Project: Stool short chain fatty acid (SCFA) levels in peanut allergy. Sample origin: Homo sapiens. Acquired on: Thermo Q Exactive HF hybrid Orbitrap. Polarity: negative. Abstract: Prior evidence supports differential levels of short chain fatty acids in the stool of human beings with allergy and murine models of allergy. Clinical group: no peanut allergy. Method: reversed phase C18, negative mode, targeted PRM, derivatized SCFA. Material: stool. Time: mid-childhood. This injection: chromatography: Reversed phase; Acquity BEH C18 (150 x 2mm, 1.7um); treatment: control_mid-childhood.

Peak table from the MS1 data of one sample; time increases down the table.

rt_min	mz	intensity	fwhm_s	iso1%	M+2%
4.04	190.8804	1.7e4	3	-	-
4.04	254.8526	1.6e4	3	-	-
4.04	265.8768	1.4e4	5	-	-
4.05	325.8436	2.3e4	5	-	-
4.05	280.8245	1.9e4	3	-	-
4.05	161.9124	1.8e4	5	-	-
4.05	417.8540	1.8e4	2	-	-
4.05	224.8605	1.7e4	5	-	-
4.05	349.8665	1.6e4	3	-	-
4.05	412.8533	1.2e4	2	-	-
4.05	259.9156	1.1e4	2	-	-
4.06	305.8602	2.3e4	4	-	-
4.06	242.8743	2.2e4	7	-	-
4.06	474.8334	2.2e4	4	-	-
4.06	310.8640	2.2e4	3	-	-
4.06	251.8216	1.9e4	5	-	-
4.06	208.8240	1.9e4	3	-	-
4.06	182.9205	1.8e4	3	-	-
4.06	236.8569	1.7e4	3	-	-
4.06	220.8484	1.5e4	2	-	-
4.06	397.8253	1.4e4	4	-	-
4.06	248.9214	1.4e4	7	-	-
4.06	385.8331	1.1e4	2	-	-
4.07	186.8916	1.9e4	10	-	-
4.07	379.8202	1.7e4	3	-	-
4.07	319.8091	1.5e4	6	-	-
4.07	271.9240	1.4e4	4	-	-
4.08	458.8612	2.3e4	9	-	-
4.08	268.8679	2.1e4	6	-	-
4.08	172.8701	1.9e4	14	-	-
4.08	357.8569	1.8e4	9	-	-
4.08	244.8999	1.7e4	8	-	-
4.08	200.8892	1.5e4	10	-	-
4.08	286.8407	1.3e4	2	-	-
4.08	281.9136	1.3e4	6	-	-
4.08	198.9207	1.1e4	4	-	-
4.08	249.9416	9.6e3	4	-	-
4.09	211.9136	2.3e4	7	-	-
4.09	266.8724	2.2e4	9	-	-
4.09	323.8721	2.2e4	4	-	-
4.09	379.8387	2.1e4	7	-	-
4.09	366.8691	2.1e4	7	-	-
4.09	159.8926	2.1e4	18	-	-
4.09	266.8818	2.0e4	10	-	-
4.09	325.9059	2.0e4	15	-	-
4.09	346.8669	1.9e4	3	-	-
4.09	312.8581	1.9e4	9	-	-
4.09	174.9253	1.7e4	6	-	-
4.09	253.8601	1.7e4	12	-	-
4.09	333.8944	1.6e4	14	-	-
4.09	195.9237	1.5e4	6	-	-
4.09	201.8011	1.4e4	9	-	-
4.09	204.9361	1.4e4	12	-	-
4.09	200.8799	1.4e4	6	-	-
4.09	423.8489	1.3e4	2	-	-
4.09	308.8896	1.3e4	10	-	-
4.09	161.8929	1.2e4	4	-	-
4.09	188.8555	1.1e4	3	-	-
4.09	435.8934	1.1e4	3	-	-
4.09	219.9493	1.1e4	2	-	-
4.09	153.8673	2.3e4	7	-	-
4.09	152.9242	2.0e4	8	-	-
4.09	447.8263	1.7e4	5	-	-
4.09	408.8471	1.5e4	3	-	-
4.09	279.9014	1.5e4	8	-	-
4.09	334.8693	1.5e4	11	-	-
4.09	380.8456	1.5e4	5	-	-
4.09	221.8417	1.5e4	23	-	-
4.09	251.8630	1.4e4	9	-	-
4.09	334.8603	1.4e4	7	-	-
4.09	164.8964	1.3e4	4	-	-
4.09	187.8878	1.3e4	39	-	-
4.09	387.8335	1.3e4	4	-	-
4.09	465.8232	1.2e4	5	-	-
4.09	200.9854	1.2e4	3	-	-
4.10	345.8934	1.8e4	12	-	-
4.10	312.8875	1.6e4	5	-	-
4.10	184.8887	1.3e4	20	-	-
4.10	261.9137	9.4e3	3	-	-
4.10	150.9332	1.5e4	6	-	-
4.10	460.8564	1.3e4	13	-	-
4.10	282.9531	1.2e4	3	-	-
4.11	247.8842	1.5e4	18	-	-
4.11	484.8337	1.2e4	6	-	-
4.11	155.8644	1.6e4	6	-	-
4.11	426.8063	1.4e4	24	-	-
4.12	464.8778	1.8e4	13	-	-
4.12	363.8754	1.6e4	12	-	-
4.12	301.8234	1.4e4	5	-	-
4.12	357.8772	1.2e4	3	-	-
4.12	291.8741	1.8e4	31	-	-
4.12	181.9309	1.6e4	19	-	-
4.12	213.8867	1.6e4	16	-	-
4.12	158.8918	1.3e4	16	-	-
4.12	159.0844	1.3e4	11	-	-
4.12	227.9660	9.8e3	2	-	-
4.13	169.8324	2.2e4	32	-	-
4.13	339.9111	2.1e4	7	-	-
4.13	317.9507	1.1e4	4	-	-
4.13	171.8308	1.0e4	2	-	-
4.13	267.8865	2.1e4	24	-	-
4.13	287.9054	1.7e4	37	-	-
4.13	291.8646	1.7e4	29	-	-
4.13	306.8584	1.6e4	26	-	-
4.13	164.8943	1.6e4	10	-	-
4.13	195.9061	1.5e4	18	-	-
4.13	188.8866	1.4e4	35	-	-
4.13	299.8406	1.4e4	33	-	-
4.13	187.0503	1.4e4	4	-	-
4.13	199.9204	1.2e4	5	-	-
4.13	211.8300	2.3e4	27	-	-
4.13	226.8998	1.8e4	7	-	-
4.13	323.8999	1.7e4	12	-	-
4.13	169.9063	1.1e4	14	-	-
4.14	189.9202	2.2e4	10	-	-
4.14	273.9229	1.5e4	18	-	-
4.14	282.8795	1.4e4	31	-	-
4.14	365.8484	1.2e4	7	-	-
4.14	492.8049	1.1e4	5	-	-
4.14	359.8520	1.5e4	6	-	-
4.14	437.8478	1.4e4	32	-	-
4.14	288.9141	1.2e4	6	-	-
4.14	185.0057	1.2e4	11	-	-
4.14	181.0707	1.0e4	3	-	-
4.15	265.9101	2.1e4	18	-	-
4.15	325.8617	2.1e4	23	-	-
4.15	208.8363	1.9e4	12	-	-
4.15	163.9402	1.8e4	25	-	-
4.15	299.9903	1.7e4	5	-	-
4.15	259.9090	9.9e3	6	-	-
4.15	377.8569	1.6e4	27	-	-
4.15	200.9854	1.5e4	120	-	-
4.15	321.9419	1.5e4	20	-	-
4.15	301.9339	1.3e4	33	-	-
4.15	389.8910	1.3e4	2	-	-
4.15	423.8421	1.1e4	4	-	-
4.15	255.8607	9.7e3	2	-	-
4.16	383.8507	2.0e4	27	-	-
4.16	337.8885	1.8e4	23	-	-
4.16	411.8541	1.6e4	33	-	-
4.16	168.9190	9.5e3	3	-	-
4.16	286.9076	2.1e4	33	-	-
4.16	420.8590	1.8e4	18	-	-
4.16	176.8996	1.1e4	4	-	-
4.17	321.9031	2.1e4	54	-	-
4.17	411.8930	2.1e4	22	-	-
4.17	151.0388	8.7e3	4	-	-
4.17	392.8457	2.1e4	15	-	-
4.17	327.9734	2.1e4	23	-	-
4.17	206.8393	1.6e4	19	-	-
4.17	333.8770	1.2e4	22	-	-
4.17	177.0394	1.1e4	3	-	-
4.17	237.8968	1.7e4	2	-	-
4.17	282.9492	1.6e4	35	-	-
4.17	346.8667	1.3e4	6	-	-
4.17	438.8731	8.8e3	2	-	-
4.18	369.9051	1.7e4	36	-	-
4.18	387.8752	1.2e4	2	-	-
4.18	164.0454	1.2e4	7	-	-
4.18	327.8591	1.1e4	8	-	-
4.18	239.1282	1.1e4	6	-	-
4.18	157.0606	8.8e3	2	-	-
4.18	403.8778	1.7e4	13	-	-
4.18	226.8995	1.5e4	10	-	-
4.18	216.8885	1.4e4	5	-	-
4.19	388.8907	2.1e4	50	-	-
4.19	345.8636	1.6e4	26	-	-
4.19	269.9057	1.2e4	26	-	-
4.19	418.8453	1.1e4	6	-	-
4.19	185.0421	1.8e4	36	-	-
4.19	405.8757	1.5e4	11	-	-
4.19	244.9596	1.2e4	6	-	-
4.21	365.8884	2.3e4	23	-	-
4.21	320.9031	2.2e4	49	-	-
4.21	237.8970	1.8e4	15	-	-
4.21	299.8502	1.6e4	34	-	-
4.21	216.8681	1.1e4	8	-	-
4.21	272.8984	1.0e4	6	-	-
4.21	284.9155	9.7e3	3	-	-
4.21	399.9192	1.7e4	25	-	-
4.21	216.9086	1.4e4	36	-	-
4.21	161.8487	9.4e3	3	-	-
4.22	164.8943	1.3e4	7	-	-
4.22	244.8998	1.1e4	4	-	-
4.22	163.8457	1.0e4	3	-	-
4.22	319.8884	9.2e3	6	-	-
4.22	161.8929	9.2e3	1	-	-
4.22	189.0292	8.4e3	3	-	-
4.23	345.9012	1.3e4	45	-	-
4.23	423.8422	1.1e4	1	-	-
4.23	171.8308	1.1e4	7	-	-
4.23	384.8933	1.0e4	5	-	-
4.23	482.8110	8.2e3	2	-	-
4.23	224.8822	1.6e4	64	-	-
4.23	433.8360	1.1e4	57	-	-
4.23	251.8630	9.4e3	2	-	-
4.23	264.9134	8.9e3	6	-	-
4.23	255.8606	8.6e3	3	-	-
4.24	225.9148	2.1e4	38	-	-
4.24	272.8799	1.4e4	36	-	-
4.24	332.9214	1.1e4	5	-	-
4.24	180.9115	1.0e4	13	-	-
4.24	243.9555	9.1e3	2	-	-
4.25	159.9640	1.9e4	30	-	-
4.25	279.9542	1.7e4	37	-	-
4.25	200.9396	1.3e4	86	-	-
4.25	359.8615	1.1e4	3	-	-
4.25	201.0759	8.7e3	3	-	-
4.26	174.9139	1.8e4	24	-	-
4.26	288.9142	1.1e4	2	-	-
4.26	259.9089	9.9e3	2	-	-
4.26	288.9528	9.2e3	2	-	-
4.26	237.9238	8.2e3	3	-	-
4.26	282.9359	8.1e3	2	-	-
4.26	171.0189	1.4e4	13	-	-
4.26	164.8350	1.2e4	46	-	-
4.26	430.8602	1.1e4	67	-	-
4.26	161.8929	1.0e4	5	-	-
4.26	236.9116	8.1e3	2	-	-
4.26	239.8960	1.2e4	35	-	-
4.26	175.0600	9.1e3	1	-	-
4.26	202.9601	7.7e3	2	-	-
4.27	363.8690	2.1e4	42	-	-
4.27	334.8597	8.9e3	3	-	-
4.27	187.0601	9.1e3	1	-	-
4.28	355.8546	1.5e4	34	-	-
4.28	177.9045	1.2e4	61	-	-
4.28	194.9263	9.6e3	2	-	-
4.28	216.8884	1.2e4	54	-	-
4.28	218.9336	1.2e4	19	-	-
4.28	218.9695	1.1e4	10	-	-
4.29	341.9051	1.1e4	36	-	-
4.29	240.9240	9.2e3	2	-	-
4.29	362.9020	1.6e4	64	-	-
4.29	284.8857	1.4e4	67	-	-
4.29	254.8795	9.5e3	2	-	-
4.29	246.9229	8.6e3	9	-	-
4.30	164.0454	1.1e4	4	-	-
4.30	379.9213	9.4e3	7	-	-
4.30	334.8693	8.6e3	3	-	-
4.30	286.9116	7.7e3	3	-	-
4.30	344.8213	9.8e3	2	-	-
4.30	189.0291	9.4e3	2	-	-
4.30	418.8453	8.7e3	3	-	-
4.31	226.0690	9.9e3	10	-	-
4.31	276.9217	8.9e3	2	-	-
4.31	236.9116	8.1e3	2	-	-
4.31	160.9118	1.4e4	24	-	-
4.31	326.8790	1.3e4	32	-	-
4.31	226.8995	1.1e4	6	-	-
4.31	423.8421	1.1e4	4	-	-
4.31	273.8843	9.5e3	5	-	-
4.31	171.9400	1.3e4	51	-	-
4.31	159.0844	1.3e4	18	-	-
4.31	180.9294	1.2e4	13	-	-
4.31	187.9103	1.1e4	36	-	-
4.31	176.8995	1.1e4	47	-	-
4.31	387.8753	8.7e3	3	-	-
4.31	173.0444	7.7e3	3	-	-
4.32	202.9601	9.7e3	2	-	-
4.32	219.9304	9.4e3	5	-	-
4.32	319.8885	8.2e3	5	-	-
4.32	366.8873	8.2e3	2	-	-
4.32	162.9071	7.2e3	2	-	-
4.33	438.8731	1.1e4	10	-	-
4.33	161.0443	9.7e3	2	-	-
4.33	193.9257	9.0e3	3	-	-
4.33	228.9934	7.0e3	1	-	-
4.33	168.9191	8.7e3	13	-	-
4.34	317.8917	1.8e4	165	-	-
4.34	176.8830	7.9e3	3	-	-
4.34	299.8271	8.8e3	2	-	-
4.34	284.9242	1.2e4	15	-	-
4.34	164.8943	1.1e4	1	-	-
4.34	222.9187	9.4e3	8	-	-
4.34	237.8873	7.9e3	5	-	-
4.34	384.8618	7.2e3	3	-	-
4.35	246.9646	2.1e4	66	-	-
4.35	249.9043	2.0e4	168	-	-
4.35	224.9120	1.7e4	75	-	-
4.35	323.8999	1.4e4	28	-	-
4.35	384.8744	7.4e3	4	-	-
4.35	194.9263	7.1e3	3	-	-
4.35	250.9151	9.6e3	10	-	-
4.35	300.9187	8.0e3	3	-	-
4.35	391.8962	7.6e3	2	-	-
4.36	267.9233	1.2e4	20	-	-
4.36	290.9027	2.0e4	86	-	-
4.37	196.9458	1.6e4	7	-	-
4.37	252.8828	1.4e4	20	-	-
4.37	235.9904	1.6e4	18	-	-
4.37	198.8844	1.3e4	7	-	-
4.37	172.8291	9.3e3	5	-	-
4.37	272.8983	8.9e3	3	-	-
4.38	171.0263	1.8e4	59	-	-
4.38	255.0327	1.4e4	87	-	-
4.38	268.9203	1.2e4	33	-	-
4.38	292.9863	1.4e4	51	-	-
4.39	237.9554	7.2e3	2	-	-
4.39	160.9142	2.0e4	94	-	-
4.39	264.9280	1.5e4	80	-	-
4.39	186.9382	1.4e4	64	-	-
4.39	359.8520	1.2e4	21	-	-
4.39	213.8868	9.2e3	5	-	-
4.40	216.8979	1.9e4	57	-	-
4.40	249.9341	1.8e4	95	-	-
4.40	331.1758	1.5e4	2	-	-
4.40	169.0495	1.4e4	32	-	-
4.40	212.8860	1.3e4	24	-	-
4.40	180.9115	1.2e4	35	-	-
4.40	364.8772	1.0e4	4	-	-
4.40	266.9941	9.2e3	11	-	-
4.40	445.8537	8.5e3	2	-	-
4.40	176.8162	8.5e3	3	-	-
4.40	371.8495	8.4e3	7	-	-
4.40	389.8910	1.2e4	26	-	-
4.40	312.8843	9.9e3	2	-	-
4.40	163.8458	9.4e3	4	-	-
4.40	281.8543	7.5e3	2	-	-
4.41	458.8611	1.0e4	6	-	-
4.41	273.8842	8.4e3	5	-	-
4.41	254.9051	7.4e3	5	-	-
4.41	183.0264	1.6e4	48	-	-
4.41	185.0057	1.3e4	22	-	-
4.41	319.9831	1.0e4	12	-	-
4.41	310.8867	8.9e3	2	-	-
4.41	451.8385	7.6e3	2	-	-
4.42	284.9060	8.8e3	10	-	-
4.42	169.9063	7.6e3	3	-	-
4.43	186.9112	9.9e3	20	-	-
4.43	201.0759	9.1e3	5	-	-
4.43	174.9329	8.9e3	3	-	-
4.43	387.8753	8.2e3	6	-	-
4.43	246.1634	7.5e3	2	-	-
4.43	166.9421	1.2e4	87	-	-
4.43	180.9291	1.2e4	6	-	-
4.43	174.9149	1.0e4	1	-	-
4.43	207.9836	8.2e3	3	-	-
4.44	396.8812	1.8e4	100	-	-
4.44	464.8685	8.5e3	5	-	-
4.44	168.9472	7.6e3	2	-	-
4.44	327.8590	7.4e3	1	-	-
4.44	271.9067	7.3e3	3	-	-
4.44	152.8824	6.8e3	3	-	-
4.44	312.0833	1.7e4	13	-	-
4.44	207.0502	9.4e3	10	-	-
4.44	460.8565	9.2e3	2	-	-
4.45	256.8946	2.2e4	58	-	-
4.45	265.0302	1.9e4	51	-	-
4.45	161.8487	1.0e4	7	-	-
4.45	204.9658	9.6e3	20	-	-
4.45	464.8780	7.3e3	4	-	-
4.45	174.9965	1.8e4	14	-	-
4.45	351.9006	1.7e4	70	-	-
4.45	187.0602	9.9e3	15	-	-
4.45	319.8884	9.4e3	13	-	-
4.45	191.9306	9.1e3	2	-	-
4.45	445.8310	8.3e3	4	-	-
4.45	189.0291	8.1e3	11	-	-
4.45	187.0133	1.6e4	39	-	-
4.45	151.0388	1.0e4	15	-	-
4.45	308.9114	9.3e3	3	-	-
4.45	208.9823	9.1e3	13	-	-
4.45	224.9024	7.2e3	3	-	-
4.46	306.8769	8.4e3	3	-	-
4.46	238.8892	2.2e4	57	-	-
4.46	333.9146	9.8e3	2	-	-
4.46	218.9695	9.6e3	3	-	-
4.47	390.9010	1.0e4	6	-	-
4.47	312.8845	7.8e3	2	-	-
4.47	237.9237	6.9e3	3	-	-
4.47	174.0009	1.3e4	45	-	-
4.47	184.8887	1.2e4	19	-	-
4.47	159.9807	7.0e3	2	-	-
4.48	192.0656	6.5e3	3	-	-
4.48	165.8932	7.9e3	8	-	-
4.49	175.0600	9.8e3	19	-	-
4.49	320.8904	7.3e3	2	-	-
4.49	154.9949	1.7e4	47	-	-
4.49	226.9000	9.6e3	4	-	-
4.49	340.8766	7.2e3	3	-	-
4.49	237.9554	7.1e3	4	-	-
4.49	365.8485	7.1e3	2	-	-
4.50	393.8491	8.3e3	4	-	-
4.50	456.8783	7.8e3	6	-	-
4.50	312.8577	6.9e3	3	-	-
4.50	333.8964	6.6e3	2	-	-
4.50	272.8984	1.2e4	10	-	-
4.50	246.9228	8.4e3	5	-	-
4.50	333.0177	8.0e3	3	-	-
4.50	417.9246	7.2e3	4	-	-
4.50	289.0233	1.3e4	3	-	-
4.50	373.9046	9.1e3	5	-	-
4.50	225.0069	7.9e3	2	-	-
4.50	161.8487	7.1e3	2	-	-
4.51	332.9155	9.7e3	3	-	-
4.51	388.8734	9.3e3	11	-	-
4.51	244.8875	2.0e4	70	-	-
4.51	171.0189	1.1e4	4	-	-
4.51	214.9697	8.3e3	1	-	-
